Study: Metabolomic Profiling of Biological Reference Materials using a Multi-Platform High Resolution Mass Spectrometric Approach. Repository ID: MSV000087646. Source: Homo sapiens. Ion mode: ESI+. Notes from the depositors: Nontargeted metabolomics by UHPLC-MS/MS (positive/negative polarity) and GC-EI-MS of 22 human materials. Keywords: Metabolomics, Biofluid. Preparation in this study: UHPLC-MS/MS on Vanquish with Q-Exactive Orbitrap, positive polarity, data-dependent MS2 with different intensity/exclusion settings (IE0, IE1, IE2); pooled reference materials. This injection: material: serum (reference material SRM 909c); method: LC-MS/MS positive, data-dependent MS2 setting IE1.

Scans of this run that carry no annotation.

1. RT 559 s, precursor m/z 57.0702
53.0026;100.0

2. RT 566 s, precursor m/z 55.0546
51.0233;1.7,
53.0026;17.7,
53.0390;37.8,
55.0546;100.0

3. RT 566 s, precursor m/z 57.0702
53.0026;100.0

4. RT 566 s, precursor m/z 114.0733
71.0293;3.3,
72.0808;6.3,
72.9372;100.0,
73.0469;15.9,
86.0714;3.7,
90.9477;66.7,
91.0574;66.1,
108.9583;16.7

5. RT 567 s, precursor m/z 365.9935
71.0606;4.2,
140.0822;5.0,
141.1023;28.2,
196.1082;3.1,
233.0686;43.7,
253.0139;4.8,
278.0458;7.8,
296.0563;100.0,
330.0169;8.5,
365.9940;70.0

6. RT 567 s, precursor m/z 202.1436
156.1383;100.0,
202.1438;11.8

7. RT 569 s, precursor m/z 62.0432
54.6224;2.4,
58.7153;3.0,
59.5214;6.1,
62.0433;100.0

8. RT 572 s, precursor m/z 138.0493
55.9347;100.0,
70.9579;5.5,
72.9371;3.9,
82.0732;4.8,
88.9683;13.9,
90.9480;4.1,
95.0853;4.5,
96.0887;4.9,
110.0598;6.0,
114.9711;9.3,
121.0288;5.1,
125.9608;3.9,
128.9508;99.4

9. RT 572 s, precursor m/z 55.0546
51.0231;1.5,
53.0026;20.8,
53.0390;40.3,
55.0546;100.0

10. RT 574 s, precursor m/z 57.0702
53.0025;100.0

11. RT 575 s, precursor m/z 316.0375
132.0450;33.6,
183.1127;51.3,
210.1236;77.3,
218.0816;19.8,
246.1001;37.9,
250.0708;9.3,
257.0800;4.3,
280.0594;10.8,
281.0686;2.8,
316.0377;100.0

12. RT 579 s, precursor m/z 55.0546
51.0233;2.6,
53.0026;18.0,
53.0389;41.0,
55.0546;100.0
